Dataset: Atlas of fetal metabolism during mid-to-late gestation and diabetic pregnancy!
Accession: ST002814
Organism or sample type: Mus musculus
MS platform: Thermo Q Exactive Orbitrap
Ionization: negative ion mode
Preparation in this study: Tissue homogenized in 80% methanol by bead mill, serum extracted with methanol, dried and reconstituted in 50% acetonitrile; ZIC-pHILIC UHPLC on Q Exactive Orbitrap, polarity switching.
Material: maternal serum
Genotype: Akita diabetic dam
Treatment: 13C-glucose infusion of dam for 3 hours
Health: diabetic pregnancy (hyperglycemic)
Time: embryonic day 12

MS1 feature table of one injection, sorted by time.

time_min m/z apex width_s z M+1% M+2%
18.44 234.9435 5.8e4 300 - - -
18.44 185.0278 2.4e4 75 - - -
18.44 264.9072 2.2e4 231 - - -
18.50 316.8911 2.9e4 307 - - -
18.50 182.9808 2.4e4 47 - - -
18.50 325.1827 1.6e4 217 - - -
18.56 300.9154 3.1e4 143 - - -
18.63 158.9424 5.1e4 306 - - -
18.63 224.9144 4.5e4 286 - - -
18.63 260.9223 2.5e4 283 - - -
18.63 536.7804 2.3e4 192 - - -
18.68 182.8980 8.3e4 115 - - -
18.68 460.8405 2.8e4 299 - - -
18.68 136.9604 1.9e4 299 - - -
18.74 116.9268 8.3e4 354 - - -
18.74 320.8891 2.9e4 272 - - -
18.74 342.8712 2.6e4 248 - - -
18.74 146.9643 2.1e4 147 - - -
18.80 160.9632 3.8e4 300 - - -
18.80 454.8341 2.1e4 290 - - -
18.86 200.9559 1.0e5 307 - - -
18.86 330.8582 2.8e4 300 - - -
18.86 184.9347 2.1e4 36 - - -
18.86 420.8478 1.7e4 252 - - -
18.86 118.0074 1.5e4 300 - - -
18.98 520.8064 3.0e4 299 1 28 -
18.98 438.8589 1.7e4 302 - - -
19.04 182.9791 2.9e4 25 - - -
19.04 294.9224 1.6e4 272 - - -
19.04 105.0362 1.4e4 358 - - -
19.10 276.9001 4.4e4 292 - - -
19.16 234.9559 1.5e4 282 - - -
19.22 294.9102 7.6e4 296 - - -
19.22 256.9011 2.8e4 282 - - -
19.34 182.9952 2.4e4 18 - - -
19.34 378.8565 1.5e4 264 - - -
19.40 178.9740 3.9e4 304 - - -
19.46 356.8647 1.7e4 233 - - -
19.52 120.9706 2.3e5 352 - - -
19.52 183.0261 5.9e4 18 - - -
19.58 182.9300 7.4e4 162 - - -
19.58 182.9552 7.3e4 166 - - -
19.64 184.9339 2.8e4 50 - - -
19.69 183.0288 8.7e4 21 - - -
19.69 118.9499 3.3e4 310 - - -
19.69 184.9511 2.3e4 157 - - -
19.75 376.8588 8.1e4 299 - - -
19.75 415.8428 1.7e4 294 - - -
19.93 183.0266 7.5e4 53 - - -
20.05 314.8845 2.0e5 287 - - -
20.05 430.8164 1.8e4 227 - - -
20.11 182.9352 9.9e4 75 - - -
20.11 183.0291 9.2e4 32 - - -
20.11 94.9690 1.9e4 71 - - -
20.17 436.8240 3.0e4 301 - - -
20.17 184.9526 2.2e4 39 - - -
20.23 311.1674 2.1e4 259 - - -
20.23 156.9472 1.5e4 282 - - -
20.23 184.9280 1.5e4 78 - - -
20.29 182.9549 7.4e4 228 - - -
20.29 182.9963 3.2e4 102 - - -
20.29 184.9514 2.4e4 197 - - -
20.29 337.8654 1.6e4 278 - - -
20.35 182.8950 8.2e4 102 - - -
20.35 184.8912 2.6e4 120 - - -
20.35 185.0248 2.5e4 46 - - -
20.41 254.9179 3.2e5 292 - - -
20.41 336.8664 8.4e4 296 - - -
20.41 194.9630 3.3e4 278 - - -
20.46 182.9451 2.4e4 49 - - -
20.46 103.9973 2.0e4 321 - - -
20.52 414.8430 6.3e4 290 - - -
20.52 78.9574 2.3e4 365 - - -
20.52 96.9585 2.0e4 320 - - -
20.58 255.9174 3.5e4 296 - - -
20.58 316.8813 2.1e4 263 - - -
20.70 154.9581 1.1e5 285 - - -
20.70 184.9295 2.4e4 32 - - -
20.70 354.9017 2.1e4 273 - - -
20.76 134.9839 1.1e5 304 - - -
20.76 234.9248 1.4e4 243 - - -
20.82 354.8768 1.4e5 291 - - -
20.87 312.9022 1.6e4 256 - - -
20.87 377.8581 1.5e4 296 - - -
20.93 183.0281 9.2e4 35 - - -
20.93 184.9312 3.0e4 104 - - -
20.93 94.9689 1.8e4 118 - - -
20.93 436.8644 1.4e4 253 - - -
20.99 182.9368 9.4e4 52 - - -
20.99 332.8947 9.0e4 284 - - -
21.05 194.9508 2.1e5 292 - - -
21.05 173.9684 2.4e4 267 - - -
21.05 274.9175 1.4e4 264 - - -
21.10 176.9403 3.1e4 285 - - -
21.16 182.9904 8.9e4 137 - - -
21.22 492.8331 2.3e4 253 - - -
21.22 566.8377 1.7e4 235 - - -
21.28 254.9294 3.7e4 267 - - -
21.28 182.9815 2.2e4 35 - - -
21.28 547.9524 1.6e4 265 - - -
21.34 252.9433 3.5e4 270 - - -
21.34 416.8305 2.5e4 231 - - -
21.40 182.8978 8.9e4 56 - - -
21.40 329.9229 5.3e4 265 - - -
21.40 330.9204 3.6e4 262 - - -
21.40 185.0282 1.8e4 31 - - -
21.40 430.8714 1.8e4 260 - - -
21.40 414.8813 1.6e4 235 - - -
21.45 184.9859 3.7e4 109 - - -
21.45 333.8945 1.6e4 267 - - -
21.51 183.0292 8.5e4 38 - - -
21.51 292.9150 3.8e4 235 - - -
21.51 198.9480 3.1e4 271 - - -
21.51 232.9357 2.4e4 260 - - -
21.51 448.8687 1.6e4 203 - - -
21.57 328.9235 3.3e5 276 - - -
21.57 243.9793 3.7e4 348 - - -
21.63 193.0248 1.5e4 275 - - -
21.63 308.0560 1.5e4 311 - - -
21.68 101.0591 3.3e5 62 - - -
21.68 276.9246 3.3e4 246 - - -
21.68 492.8579 2.0e4 228 - - -
21.74 172.9687 4.2e5 289 - - -
21.74 526.8454 1.9e4 217 - - -
21.80 182.9548 6.7e4 97 - - -
21.80 251.9460 5.3e4 267 1 23 -
21.86 250.9465 4.7e5 274 - - -
21.86 232.9482 4.6e4 246 - - -
21.86 370.8920 2.6e4 224 - - -
22.03 352.8942 2.4e4 271 - - -
22.03 256.9146 2.3e4 288 - - -
22.03 198.9161 2.1e4 252 - - -
22.03 525.9706 1.5e4 261 - - -
22.09 235.9522 2.5e4 204 - - -
22.14 154.9705 6.7e4 256 - - -
22.14 315.8837 3.6e4 284 - - -
22.14 355.8764 2.6e4 292 - - -
22.20 176.9343 7.3e4 263 - - -
22.20 288.0690 2.1e4 256 - - -
22.26 174.9658 1.7e4 281 - - -
22.37 447.9939 1.7e4 277 - - -
22.43 372.9129 1.8e4 273 - - -
22.49 101.0591 3.2e5 21 - - -
22.66 109.0390 5.3e4 27 - - -
22.66 114.9499 5.2e4 245 - - -
22.66 83.0234 3.4e4 27 - - -
22.66 136.0499 3.2e4 34 - - -
22.66 124.0387 2.6e4 404 - - -
22.66 125.0340 2.5e4 27 - - -
22.66 122.0343 2.4e4 27 - - -
22.66 148.0500 2.3e4 17 - - -
22.66 134.0343 2.2e4 27 - - -
22.66 112.9343 2.1e4 138 - - -
22.66 166.0601 2.0e4 83 - - -
22.66 121.0390 1.9e4 236 - - -
22.66 107.0234 1.7e4 17 - - -
22.66 140.0448 1.4e4 20 - - -
22.72 182.9299 6.8e4 54 - - -
22.77 312.0098 7.9e4 58 - - -
22.77 290.0280 7.1e4 251 - - -
22.77 377.9811 3.4e4 34 - - -
22.77 316.0433 2.1e4 148 - - -
22.77 166.0601 1.5e4 40 - - -
22.83 134.9714 6.5e4 304 - - -
22.83 106.0394 6.0e4 24 - - -
22.83 272.0175 5.8e4 61 - - -
22.83 194.9385 5.1e4 58 - - -
22.83 498.8237 2.9e4 280 - - -
22.83 234.9311 2.3e4 50 - - -
22.83 355.9992 1.6e4 30 - - -
22.89 311.1673 2.7e5 17 1 18 -
22.89 325.1827 2.5e5 17 1 22 4
22.89 406.9004 1.7e5 265 1 20 -
22.89 235.1201 1.4e5 20 1 16 -
22.89 182.9347 1.1e5 24 - - -
22.89 297.1516 9.4e4 20 1 16 -
22.89 392.8614 7.6e4 276 1 22 -
22.89 292.1906 7.4e4 20 1 18 -
22.89 339.1982 6.0e4 17 - - -
22.89 269.2475 4.9e4 20 - - -
22.89 264.1593 3.9e4 20 - - -
22.89 305.2142 2.6e4 13 - - -
22.89 156.9534 2.4e4 51 - - -
22.89 291.1989 2.4e4 13 - - -
22.89 277.1833 2.3e4 23 - - -
22.89 235.1326 2.2e4 17 - - -
22.89 253.1434 2.0e4 20 - - -
22.89 299.2580 1.9e4 17 - - -
22.89 207.1376 1.8e4 17 - - -
22.89 234.1487 1.8e4 13 - - -
22.94 182.8955 9.7e4 34 - - -
22.94 189.1301 6.9e4 17 - - -
22.94 221.1532 4.1e4 20 - - -
22.94 265.1469 3.6e4 20 - - -
22.94 276.1956 3.6e4 20 - - -
22.94 148.9508 1.8e4 13 - - -
22.94 274.1802 1.7e4 13 - - -
22.94 361.2583 1.5e4 20 - - -
22.99 154.9456 6.1e4 55 - - -
22.99 490.8717 4.1e4 20 - - -
22.99 174.9530 3.2e4 58 - - -
22.99 492.8695 3.0e4 16 - - -
22.99 160.0750 2.3e4 20 - - -
22.99 488.8749 2.2e4 16 - - -
22.99 207.0105 1.6e4 23 - - -
22.99 195.1013 1.4e4 34 - - -
23.05 172.9563 5.3e5 55 - - -
23.05 235.1802 9.8e4 23 1 15 -
23.05 182.9558 9.1e4 122 - - -
23.05 173.9559 5.6e4 55 - - -
23.05 247.1804 2.7e4 20 - - -
23.05 133.0641 2.6e4 20 - - -
23.05 174.9454 2.3e4 96 - - -
23.05 278.1860 1.9e4 16 - - -
23.05 248.1644 1.8e4 20 - - -
23.05 236.1644 1.8e4 13 - - -
23.05 408.8981 1.7e4 44 - - -
23.05 310.9005 1.5e4 48 - - -
23.10 182.8980 1.2e5 16 - - -
23.10 232.9233 6.5e4 55 - - -
23.10 205.1582 5.7e4 20 - - -
23.10 235.9522 5.2e4 31 - - -
23.10 233.1896 4.5e4 17 - - -
23.10 248.9720 3.5e4 20 - - -
23.10 167.1173 2.4e4 30 - - -
23.10 484.8771 2.2e4 62 - - -
23.10 226.1797 1.9e4 45 - - -
23.10 219.0881 1.7e4 20 - - -
23.10 94.9816 1.7e4 69 - - -
23.10 167.0807 1.6e4 23 - - -
23.16 163.1110 2.8e4 13 - - -
23.16 221.1809 2.6e4 20 - - -
23.16 96.9832 2.5e4 213 - - -
23.16 208.9333 2.1e4 56 - - -
23.16 272.8821 1.5e4 46 - - -
23.21 191.0181 3.5e5 38 1 15 7
23.21 76.9684 1.6e5 203 - - -
23.21 182.9543 9.0e4 188 - - -
23.21 194.9043 5.8e4 42 - - -
23.21 343.0617 4.7e4 63 - - -
23.21 95.0032 3.2e4 115 - - -
23.21 184.9511 3.0e4 92 - - -
23.27 182.8951 9.8e4 18 - - -
23.27 120.0438 3.6e4 31 - - -
23.27 94.9677 2.9e4 21 - - -
23.27 94.9756 1.8e4 40 - - -
23.27 510.8734 1.6e4 55 - - -
23.33 291.0821 2.0e4 46 - - -
23.33 414.8736 1.4e4 74 - - -
23.39 335.9004 2.7e4 140 - - -
23.45 411.0877 6.2e4 60 - - -
23.45 184.9850 3.0e4 32 - - -
23.45 94.9820 2.0e4 119 - - -
23.51 96.9758 1.1e5 178 - - -
23.51 167.0521 1.4e4 86 - - -
23.57 336.8968 9.7e4 176 1 26 13
23.57 94.9690 3.7e4 42 - - -
23.63 166.0293 2.0e4 72 - - -
23.69 114.9346 6.2e4 106 - - -
23.75 182.9901 1.2e5 217 - - -
23.75 183.0267 9.5e4 14 - - -
23.75 182.8952 9.0e4 25 - - -
23.75 184.9877 3.9e4 122 - - -
23.75 116.9327 3.4e4 67 - - -
23.75 94.9889 3.3e4 78 - - -
23.75 184.8912 3.1e4 50 - - -
23.75 94.9538 2.5e4 32 - - -
23.81 135.9434 2.0e5 148 1 4 40
23.87 184.9520 3.1e4 93 - - -
23.93 343.9931 6.2e4 103 - - -
23.93 182.9692 5.2e4 166 - - -
23.93 182.9463 4.0e4 25 - - -
23.98 183.0289 1.2e5 25 - - -
23.98 112.9593 5.1e4 516 - - -
23.98 185.0254 3.9e4 147 - - -
24.10 184.9513 2.9e4 71 - - -
24.10 167.0520 1.7e4 25 - - -
24.16 182.9868 1.1e5 14 - - -
24.16 184.8924 3.9e4 99 - - -
24.16 94.9543 2.8e4 74 - - -
24.16 440.8701 2.4e4 163 - - -
24.22 182.9345 1.2e5 18 - - -
24.22 94.9692 3.7e4 103 - - -
24.22 344.0040 1.9e4 103 - - -
24.22 169.0853 1.4e4 46 - - -
24.28 184.9663 6.5e4 60 - - -
24.28 184.9307 3.7e4 53 - - -
24.34 106.0394 1.8e4 46 - - -
24.46 166.0452 1.6e4 74 - - -
24.51 380.9037 4.1e4 187 - - -
24.51 291.0820 2.4e4 21 - - -
24.58 166.0772 1.9e4 39 - - -
24.64 260.9169 1.9e4 170 - - -
24.69 379.9071 2.1e4 194 - - -
24.69 167.0521 2.0e4 71 - - -
24.81 183.0271 1.1e5 22 - - -
24.81 94.9913 4.3e4 35 - - -
24.87 182.9542 8.7e4 56 - - -
24.87 166.0598 1.4e4 78 - - -
24.93 184.9510 2.9e4 71 - - -
25.05 182.8969 1.2e5 74 - - -
25.05 165.9957 2.0e4 168 - - -
25.11 166.1109 1.6e4 78 - - -
25.23 182.9399 2.3e4 42 - - -
25.28 94.9913 4.0e4 14 - - -
25.28 182.9958 3.7e4 60 - - -
25.46 182.9707 8.3e4 140 - - -
25.52 183.0272 1.2e5 17 - - -
25.52 182.8947 9.0e4 24 - - -
25.52 182.9917 6.9e4 32 - - -
25.52 185.0248 3.7e4 52 - - -
25.52 182.9814 1.9e4 85 - - -
25.58 182.9361 1.3e5 155 - - -
25.58 166.0295 2.4e4 134 - - -
25.58 95.0037 2.3e4 113 - - -
25.58 94.9686 2.3e4 46 - - -
25.58 166.0452 1.7e4 64 - - -
25.63 94.9693 2.3e4 73 - - -
25.69 184.9329 3.9e4 214 - - -
25.75 183.0287 1.4e5 24 - - -
25.75 182.9870 1.1e5 106 - - -
25.75 185.0272 4.6e4 60 - - -
25.75 79.9554 2.6e4 248 - - -
25.75 167.0520 1.7e4 21 - - -
25.81 182.9541 8.9e4 56 - - -
25.81 184.9516 3.2e4 91 - - -
25.87 166.0457 1.9e4 42 - - -
25.92 169.0855 1.6e4 102 - - -
26.10 184.9885 3.7e4 42 - - -
26.10 94.9914 3.7e4 87 - - -
26.10 95.0040 1.7e4 21 - - -
26.16 182.9809 2.5e4 24 - - -
26.16 166.0310 2.1e4 35 - - -
26.22 182.8970 1.2e5 136 - - -
26.22 182.9743 3.4e4 56 - - -
26.22 184.9682 2.4e4 161 - - -
26.28 182.9295 5.0e4 60 - - -
26.33 184.9347 2.6e4 31 - - -
26.45 166.0454 2.0e4 63 - - -
26.50 182.9327 7.7e4 31 - - -
26.56 182.9557 8.8e4 56 - - -
26.56 184.8913 3.3e4 38 - - -
26.56 182.9437 3.1e4 25 - - -
26.62 182.9957 3.4e4 70 - - -
26.68 184.9512 3.0e4 45 - - -
26.86 169.0855 1.5e4 56 - - -
26.92 182.8945 7.1e4 38 - - -
27.32 184.8939 3.9e4 133 - - -
27.32 167.0521 2.2e4 94 - - -
27.38 182.9545 8.6e4 136 - - -
27.38 166.0453 2.1e4 94 - - -
27.61 182.9871 1.2e5 31 - - -
27.67 182.9343 1.1e5 28 - - -
